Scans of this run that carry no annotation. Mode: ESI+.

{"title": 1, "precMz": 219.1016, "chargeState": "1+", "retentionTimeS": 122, "peaks": [[64.028, 76], [129.070, 142], [131.086, 288], [134.956, 83], [137.060, 38], [141.070, 181], [144.057, 35], [150.951, 59], [157.011, 72], [157.065, 202], [158.072, 80], [159.006, 125], [159.080, 344], [161.096, 38], [169.065, 156], [170.072, 55], [174.067, 470], [175.075, 123], [186.067, 122], [187.075, 68], [188.082, 33], [189.091, 999], [190.095, 75], [191.107, 61], [192.962, 74], [201.091, 383], [202.094, 45], [219.101, 448]]}

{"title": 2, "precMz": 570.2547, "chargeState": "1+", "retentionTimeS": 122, "peaks": [[69.040, 23], [114.091, 52], [125.989, 32], [249.112, 999], [250.114, 56], [321.386, 30], [417.991, 30], [486.169, 35]]}

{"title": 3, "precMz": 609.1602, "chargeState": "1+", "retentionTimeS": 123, "peaks": [[92.908, 25], [123.044, 403], [135.044, 34], [139.039, 999], [140.042, 34], [147.044, 42], [151.039, 962], [152.043, 26], [153.054, 29], [163.039, 54], [165.054, 107], [181.049, 37], [193.051, 87], [202.866, 25], [273.074, 37], [285.075, 48], [289.071, 455], [291.085, 96], [301.070, 46], [303.085, 196], [338.368, 28], [416.895, 30], [435.182, 27], [554.332, 28], [564.900, 34]]}

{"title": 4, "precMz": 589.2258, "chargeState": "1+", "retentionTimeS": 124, "peaks": [[79.022, 35], [79.894, 27], [113.090, 32], [238.875, 31], [253.936, 32], [277.207, 33], [397.124, 76], [441.529, 33], [443.165, 156], [564.841, 41], [589.225, 999]]}

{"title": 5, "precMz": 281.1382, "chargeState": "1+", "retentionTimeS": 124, "peaks": [[81.070, 83], [93.070, 121], [105.070, 108], [107.086, 99], [119.086, 74], [121.065, 84], [121.101, 78], [131.085, 155], [133.101, 67], [145.101, 211], [147.117, 217], [157.101, 102], [161.132, 260], [171.117, 716], [172.119, 81], [173.132, 271], [175.112, 168], [177.127, 171], [189.127, 727], [190.130, 73], [193.086, 86], [199.112, 204], [207.137, 75], [217.122, 999], [218.125, 106], [235.133, 184], [245.117, 92], [281.138, 573]]}

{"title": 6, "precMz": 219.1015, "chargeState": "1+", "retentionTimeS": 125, "peaks": [[129.070, 163], [131.086, 289], [132.089, 53], [134.956, 30], [137.060, 31], [141.070, 187], [142.073, 39], [157.065, 207], [158.072, 91], [159.080, 282], [160.052, 40], [160.084, 75], [161.096, 35], [169.064, 138], [170.071, 75], [171.080, 30], [174.067, 506], [175.074, 231], [176.079, 41], [186.067, 132], [187.072, 50], [188.083, 36], [189.091, 999], [190.094, 273], [191.108, 55], [201.091, 373], [202.094, 114], [219.101, 619]]}

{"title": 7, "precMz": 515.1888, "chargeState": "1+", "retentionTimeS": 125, "peaks": [[52.991, 76], [107.901, 54], [114.092, 84], [132.096, 55], [139.039, 65], [326.308, 68], [344.084, 54], [515.188, 999]]}

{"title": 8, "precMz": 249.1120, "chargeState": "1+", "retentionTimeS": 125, "peaks": [[129.070, 195], [131.085, 396], [141.070, 65], [143.086, 119], [144.057, 70], [145.065, 77], [153.070, 55], [157.065, 190], [159.080, 773], [160.084, 66], [161.096, 199], [169.076, 69], [170.072, 84], [171.080, 165], [173.059, 77], [175.075, 60], [187.075, 542], [188.080, 62], [189.091, 308], [198.067, 57], [199.076, 95], [203.070, 61], [204.078, 373], [216.078, 117], [219.101, 64], [221.116, 71], [231.102, 218], [249.112, 999]]}

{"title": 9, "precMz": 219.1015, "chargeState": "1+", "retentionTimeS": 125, "peaks": [[64.026, 24], [64.030, 28], [129.070, 131], [131.049, 23], [131.086, 281], [137.060, 30], [141.070, 160], [144.057, 23], [157.065, 204], [158.073, 67], [159.080, 299], [160.052, 23], [160.083, 25], [161.096, 35], [163.075, 21], [169.064, 136], [170.072, 57], [174.067, 500], [175.075, 148], [186.067, 127], [187.075, 28], [188.083, 37], [189.091, 999], [190.094, 115], [191.106, 69], [201.091, 409], [202.094, 48], [219.101, 538]]}

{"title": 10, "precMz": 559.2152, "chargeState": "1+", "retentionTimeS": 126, "peaks": [[62.973, 35], [76.991, 37], [101.935, 38], [118.851, 37], [437.474, 46], [559.215, 999]]}

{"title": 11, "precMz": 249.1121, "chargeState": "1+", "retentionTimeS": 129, "peaks": [[65.098, 74], [129.070, 252], [131.085, 348], [141.070, 66], [143.086, 112], [144.057, 66], [145.064, 94], [157.065, 146], [159.080, 755], [160.084, 66], [161.096, 257], [170.072, 79], [170.914, 91], [171.080, 191], [173.059, 70], [187.075, 544], [188.079, 72], [188.924, 150], [189.091, 317], [199.075, 94], [203.070, 67], [204.078, 339], [205.084, 70], [206.094, 59], [216.078, 139], [221.117, 104], [231.102, 249], [249.112, 999]]}

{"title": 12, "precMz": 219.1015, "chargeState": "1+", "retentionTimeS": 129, "peaks": [[129.070, 157], [131.086, 287], [132.089, 55], [137.060, 31], [141.070, 187], [142.073, 38], [143.085, 33], [157.065, 190], [158.072, 91], [159.080, 294], [160.052, 32], [160.084, 65], [161.096, 34], [169.065, 150], [170.071, 73], [171.080, 48], [174.067, 506], [175.074, 198], [186.067, 134], [187.072, 37], [188.083, 29], [189.091, 999], [190.094, 262], [191.108, 46], [201.091, 417], [202.094, 112], [203.107, 61], [219.101, 382]]}

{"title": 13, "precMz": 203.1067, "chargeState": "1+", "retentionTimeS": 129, "peaks": [[63.900, 67], [79.055, 15], [84.960, 102], [95.086, 19], [107.086, 18], [109.101, 19], [115.054, 29], [128.062, 102], [133.101, 16], [137.060, 28], [143.049, 35], [143.085, 381], [144.089, 24], [145.101, 14], [147.117, 25], [153.070, 21], [160.052, 38], [161.060, 50], [162.067, 152], [162.974, 27], [171.080, 597], [172.084, 59], [174.067, 167], [175.075, 383], [176.079, 27], [180.984, 16], [188.083, 165], [203.107, 999]]}

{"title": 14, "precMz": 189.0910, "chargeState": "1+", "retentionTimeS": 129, "peaks": [[63.889, 13], [63.893, 63], [79.022, 27], [105.070, 20], [119.086, 19], [128.062, 17], [129.070, 215], [131.086, 46], [133.101, 27], [143.085, 18], [144.947, 51], [146.072, 13], [157.065, 180], [158.072, 53], [161.059, 22], [161.096, 47], [173.061, 15], [174.067, 398], [175.071, 40], [189.091, 999]]}

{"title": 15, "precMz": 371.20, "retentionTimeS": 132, "peaks": [[230.081, 24], [325.155, 50], [335.176, 37], [353.185, 999], [354.189, 151], [371.196, 412]]}

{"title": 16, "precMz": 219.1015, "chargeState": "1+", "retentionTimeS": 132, "peaks": [[129.070, 145], [131.085, 280], [134.956, 63], [137.060, 28], [141.070, 174], [150.951, 42], [157.011, 70], [157.065, 197], [158.072, 79], [159.006, 129], [159.080, 298], [160.052, 31], [160.084, 28], [161.096, 37], [163.075, 29], [169.064, 136], [170.072, 51], [174.067, 505], [175.074, 132], [186.067, 108], [188.083, 30], [189.091, 999], [190.094, 107], [191.106, 62], [192.962, 77], [201.091, 456], [202.094, 53], [219.101, 403]]}

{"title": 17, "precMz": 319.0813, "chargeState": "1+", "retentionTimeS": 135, "peaks": [[123.044, 49], [133.028, 20], [135.044, 50], [139.039, 526], [151.039, 999], [152.042, 52], [153.054, 44], [163.039, 300], [165.055, 34], [169.049, 51], [179.033, 20], [181.049, 122], [189.054, 77], [193.050, 68], [195.065, 62], [231.065, 34], [319.080, 34]]}

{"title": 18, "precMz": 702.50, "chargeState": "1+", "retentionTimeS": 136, "peaks": [[701.493, 999], [702.496, 884]]}

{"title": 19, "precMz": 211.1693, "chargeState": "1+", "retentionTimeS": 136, "peaks": [[55.055, 55], [67.055, 70], [69.034, 77], [69.070, 146], [81.070, 148], [83.050, 110], [83.086, 104], [85.065, 60], [93.070, 61], [95.086, 359], [107.086, 193], [109.065, 132], [109.101, 999], [110.105, 77], [119.086, 187], [121.101, 92], [123.081, 118], [123.117, 114], [133.101, 192], [135.117, 739], [136.120, 50], [137.096, 162], [149.132, 58], [151.112, 106], [151.148, 125], [175.148, 141], [179.071, 51], [193.159, 123]]}

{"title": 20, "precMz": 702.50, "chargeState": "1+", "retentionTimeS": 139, "peaks": [[701.493, 999], [702.496, 836]]}

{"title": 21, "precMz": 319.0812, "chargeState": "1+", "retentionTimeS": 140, "peaks": [[55.018, 25], [64.005, 68], [114.092, 41], [123.044, 45], [135.044, 55], [139.039, 573], [140.042, 27], [151.039, 999], [152.042, 44], [153.054, 60], [163.039, 302], [164.042, 25], [165.054, 32], [167.034, 46], [169.050, 44], [175.039, 32], [179.034, 30], [181.049, 122], [185.059, 23], [189.055, 76], [193.049, 83], [195.065, 33], [231.065, 31], [233.080, 26], [255.065, 30], [259.059, 29], [301.070, 25], [319.080, 32]]}

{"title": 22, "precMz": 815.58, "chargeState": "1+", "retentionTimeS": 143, "peaks": [[64.168, 62], [434.153, 6], [815.580, 999]]}

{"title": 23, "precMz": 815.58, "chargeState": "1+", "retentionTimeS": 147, "peaks": [[65.945, 5], [128.150, 5], [179.827, 6], [815.579, 999]]}

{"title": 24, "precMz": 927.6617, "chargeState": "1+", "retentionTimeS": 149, "peaks": [[927.661, 999]]}

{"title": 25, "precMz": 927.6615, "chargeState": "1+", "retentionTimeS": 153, "peaks": [[927.661, 999]]}

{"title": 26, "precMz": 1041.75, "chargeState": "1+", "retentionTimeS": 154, "peaks": [[1040.745, 830], [1041.748, 999]]}

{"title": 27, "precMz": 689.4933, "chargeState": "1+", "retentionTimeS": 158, "peaks": [[114.091, 114], [164.156, 11], [228.159, 21], [244.062, 15], [324.146, 12], [689.492, 999]]}

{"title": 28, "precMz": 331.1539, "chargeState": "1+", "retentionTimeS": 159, "peaks": [[91.054, 108], [95.049, 79], [114.091, 88], [119.049, 200], [129.070, 117], [131.049, 61], [135.080, 61], [137.059, 796], [149.059, 180], [151.075, 999], [157.065, 191], [161.059, 149], [163.075, 258], [174.067, 62], [189.091, 305], [195.080, 258], [221.059, 129], [221.095, 150], [223.075, 155], [225.090, 126], [227.106, 599], [228.109, 68], [253.085, 279], [253.122, 299], [255.101, 313], [267.101, 99], [272.103, 57], [285.111, 192]]}

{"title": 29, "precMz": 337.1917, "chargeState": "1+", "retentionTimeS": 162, "peaks": [[70.066, 33], [84.081, 122], [114.092, 28], [120.081, 24], [221.120, 50], [225.885, 23], [263.155, 77], [277.169, 57], [280.133, 94], [294.148, 53], [305.165, 999], [306.169, 132], [337.191, 492]]}

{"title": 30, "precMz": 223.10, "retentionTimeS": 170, "peaks": [[55.935, 108], [61.011, 60], [62.019, 936], [71.930, 138], [72.937, 75], [87.907, 30], [89.940, 54], [90.948, 85], [93.070, 64], [105.917, 55], [118.925, 87], [121.064, 73], [134.956, 88], [136.935, 27], [137.964, 29], [150.950, 56], [151.958, 69], [155.974, 300], [156.982, 80], [159.945, 31], [165.054, 149], [176.980, 29], [177.090, 252], [177.956, 142], [178.946, 66], [200.973, 39], [205.085, 999], [206.089, 117]]}

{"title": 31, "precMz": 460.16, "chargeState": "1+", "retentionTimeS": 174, "peaks": [[149.023, 96], [160.075, 999], [161.079, 164], [189.102, 94], [190.105, 21], [215.070, 115], [216.074, 22], [231.064, 31], [243.065, 96], [244.068, 22], [271.059, 42]]}

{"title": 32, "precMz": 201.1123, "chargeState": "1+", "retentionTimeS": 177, "peaks": [[55.055, 610], [59.050, 38], [83.050, 224], [101.060, 853], [111.044, 999], [112.047, 35], [114.055, 43], [116.107, 32], [128.951, 43], [129.055, 450], [145.101, 65], [147.065, 73], [155.974, 104], [159.117, 68], [177.955, 67], [201.112, 318]]}

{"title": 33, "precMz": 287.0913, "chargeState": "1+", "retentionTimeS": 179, "peaks": [[92.883, 21], [94.065, 140], [119.049, 32], [147.044, 510], [148.048, 34], [167.034, 928], [168.036, 84], [181.066, 22], [195.091, 999], [245.930, 30], [263.940, 34], [269.080, 22], [287.091, 268]]}

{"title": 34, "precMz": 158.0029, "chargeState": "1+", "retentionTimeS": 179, "peaks": [[55.935, 286], [72.938, 46], [73.945, 28], [74.938, 26], [76.933, 20], [78.997, 182], [88.969, 46], [89.940, 29], [90.948, 70], [97.008, 272], [106.992, 999], [107.951, 62], [114.972, 43], [115.964, 85], [116.005, 32], [117.935, 33], [117.960, 69], [125.002, 891], [125.961, 25], [128.951, 372], [135.945, 188], [146.961, 87], [153.956, 55]]}

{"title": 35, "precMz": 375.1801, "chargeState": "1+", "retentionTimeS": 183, "peaks": [[64.988, 163], [114.092, 167], [133.065, 25], [143.085, 41], [145.065, 26], [147.080, 93], [154.062, 29], [161.059, 999], [161.096, 255], [162.064, 32], [163.075, 100], [166.062, 27], [171.080, 116], [176.083, 80], [179.071, 27], [180.079, 35], [181.086, 180], [189.091, 469], [190.094, 33], [192.078, 87], [193.086, 35], [194.093, 24], [195.101, 155], [207.102, 52], [208.109, 138], [209.116, 33], [268.108, 25], [296.952, 44]]}

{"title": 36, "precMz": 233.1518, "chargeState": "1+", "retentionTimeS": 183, "peaks": [[69.070, 24], [83.050, 27], [93.070, 38], [95.086, 24], [105.070, 38], [121.065, 33], [131.085, 34], [133.100, 24], [145.101, 43], [147.081, 30], [154.941, 30], [159.044, 25], [172.952, 45], [173.096, 32], [177.090, 29], [215.143, 24], [233.151, 999]]}

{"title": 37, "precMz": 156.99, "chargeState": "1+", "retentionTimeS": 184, "peaks": [[53.940, 36], [61.011, 40], [72.938, 21], [74.938, 128], [78.997, 171], [92.948, 42], [97.008, 302], [106.992, 970], [110.071, 22], [114.966, 22], [115.964, 409], [116.005, 41], [125.002, 999], [126.955, 50], [133.950, 29], [133.974, 67]]}

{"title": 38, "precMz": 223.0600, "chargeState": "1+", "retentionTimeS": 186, "peaks": [[62.019, 492], [71.930, 77], [79.055, 85], [91.054, 76], [93.070, 100], [107.049, 76], [119.049, 109], [121.065, 185], [135.044, 238], [147.044, 148], [149.060, 130], [151.039, 174], [155.974, 177], [159.044, 86], [163.039, 339], [165.018, 125], [165.054, 92], [175.039, 713], [177.054, 999], [177.956, 127], [178.058, 70], [180.041, 979], [195.065, 126], [205.049, 760], [206.052, 80], [208.036, 648], [209.042, 69], [223.060, 635]]}

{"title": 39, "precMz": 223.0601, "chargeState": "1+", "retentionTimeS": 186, "peaks": [[62.019, 659], [71.930, 100], [91.055, 123], [93.070, 169], [119.049, 122], [121.065, 155], [135.044, 242], [147.044, 153], [149.060, 182], [151.039, 166], [155.975, 224], [163.039, 398], [165.006, 312], [165.018, 163], [165.054, 131], [175.039, 680], [176.042, 190], [177.054, 999], [177.956, 149], [178.058, 233], [180.041, 972], [181.045, 187], [195.065, 109], [205.049, 689], [206.053, 234], [208.036, 573], [209.042, 220], [223.060, 545]]}

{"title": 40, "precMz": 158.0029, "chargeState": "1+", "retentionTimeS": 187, "peaks": [[55.935, 303], [63.003, 21], [72.938, 47], [73.945, 26], [74.938, 41], [76.933, 23], [78.997, 184], [88.969, 52], [89.940, 28], [90.948, 61], [97.008, 244], [106.992, 999], [107.951, 63], [114.972, 41], [115.964, 100], [116.005, 27], [117.935, 34], [117.960, 67], [125.002, 893], [125.961, 26], [128.951, 384], [135.945, 183], [146.961, 95], [153.956, 47]]}

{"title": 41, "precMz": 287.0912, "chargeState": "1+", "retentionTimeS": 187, "peaks": [[62.012, 23], [69.070, 25], [81.070, 30], [95.086, 31], [107.086, 107], [135.117, 38], [145.101, 32], [147.044, 646], [148.048, 26], [159.118, 37], [160.952, 27], [161.132, 36], [167.033, 999], [168.037, 52], [201.165, 29], [241.195, 46], [269.226, 43], [287.091, 330]]}

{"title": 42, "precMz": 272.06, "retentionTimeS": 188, "peaks": [[119.049, 34], [123.044, 45], [147.044, 642], [153.018, 999], [171.028, 22], [272.063, 229]]}

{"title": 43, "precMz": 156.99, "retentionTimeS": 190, "peaks": [[53.940, 34], [61.011, 29], [63.938, 27], [72.938, 26], [74.938, 114], [78.997, 171], [92.948, 39], [97.008, 290], [106.992, 965], [113.964, 20], [115.964, 396], [116.005, 37], [125.002, 999], [126.955, 55], [133.950, 29], [133.974, 58]]}

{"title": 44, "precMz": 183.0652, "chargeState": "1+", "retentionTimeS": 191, "peaks": [[72.937, 67], [84.938, 31], [96.938, 41], [97.969, 58], [102.948, 87], [113.964, 405], [114.948, 83], [115.964, 27], [118.967, 32], [123.044, 28], [131.974, 60], [132.959, 72], [137.964, 50], [141.958, 54], [151.039, 999], [152.042, 55], [154.947, 29], [155.974, 199], [159.007, 47], [159.945, 32], [159.969, 27], [177.956, 93], [183.065, 49]]}

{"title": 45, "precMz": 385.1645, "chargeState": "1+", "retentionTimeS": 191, "peaks": [[295.095, 31], [310.119, 999], [311.123, 126], [339.122, 50], [354.146, 307], [355.152, 41]]}

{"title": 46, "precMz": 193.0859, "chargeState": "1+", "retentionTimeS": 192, "peaks": [[61.011, 49], [81.070, 21], [95.086, 22], [105.070, 95], [107.086, 26], [107.960, 88], [109.065, 38], [109.101, 40], [116.929, 21], [119.085, 120], [123.080, 109], [133.028, 23], [133.065, 147], [133.101, 65], [135.044, 110], [137.096, 287], [147.080, 999], [148.083, 89], [149.023, 205], [150.951, 24], [151.075, 164], [161.059, 115], [165.091, 171], [175.075, 715], [175.148, 23], [176.078, 45], [188.924, 57], [193.086, 743]]}

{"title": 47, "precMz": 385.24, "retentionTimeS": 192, "peaks": [[107.086, 24], [135.080, 32], [147.117, 41], [189.127, 37], [223.148, 24], [249.163, 25], [295.097, 35], [310.119, 999], [311.123, 134], [325.216, 28], [339.123, 60], [343.224, 21], [354.146, 293], [355.152, 42]]}

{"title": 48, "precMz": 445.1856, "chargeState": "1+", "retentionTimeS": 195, "peaks": [[63.071, 30], [69.071, 26], [79.022, 35], [95.086, 30], [114.091, 120], [121.100, 34], [139.039, 999], [139.112, 66], [151.039, 107], [163.038, 372], [163.075, 31], [163.112, 31], [177.055, 122], [181.049, 318], [211.114, 26], [221.118, 36], [233.117, 639], [234.119, 45], [245.116, 53], [259.132, 67], [260.137, 33], [271.134, 32], [277.142, 114], [296.166, 27], [343.081, 56]]}

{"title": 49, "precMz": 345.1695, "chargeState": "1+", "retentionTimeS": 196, "peaks": [[65.953, 56], [69.070, 25], [79.055, 23], [81.070, 27], [93.070, 119], [95.086, 27], [107.086, 159], [109.101, 36], [133.028, 64], [135.117, 97], [177.055, 27], [191.034, 32], [192.042, 21], [193.049, 999], [194.053, 20], [217.049, 29], [345.168, 450]]}

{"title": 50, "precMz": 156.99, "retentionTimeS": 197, "peaks": [[53.940, 33], [61.011, 28], [72.938, 24], [74.938, 132], [78.997, 175], [92.948, 43], [97.008, 306], [106.992, 959], [113.964, 25], [115.964, 447], [116.005, 33], [125.002, 999], [126.955, 46], [133.950, 24], [133.974, 85]]}

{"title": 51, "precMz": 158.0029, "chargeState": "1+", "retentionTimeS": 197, "peaks": [[55.935, 287], [63.003, 20], [72.938, 47], [73.945, 26], [74.938, 43], [76.933, 24], [78.997, 201], [88.969, 51], [89.940, 29], [90.948, 58], [97.008, 261], [106.992, 999], [107.951, 57], [114.972, 41], [115.964, 98], [116.005, 24], [117.935, 40], [117.960, 78], [125.002, 874], [125.961, 28], [128.951, 380], [135.945, 184], [146.961, 85], [153.956, 50]]}

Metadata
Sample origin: Euphorbiaceae
MS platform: Q-Exactive Plus
Preparation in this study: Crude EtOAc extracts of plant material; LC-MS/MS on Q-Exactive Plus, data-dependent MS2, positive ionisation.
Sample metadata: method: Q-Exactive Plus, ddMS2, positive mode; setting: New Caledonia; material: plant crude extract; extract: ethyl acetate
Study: New Caledonian Euphorbiaceae part2
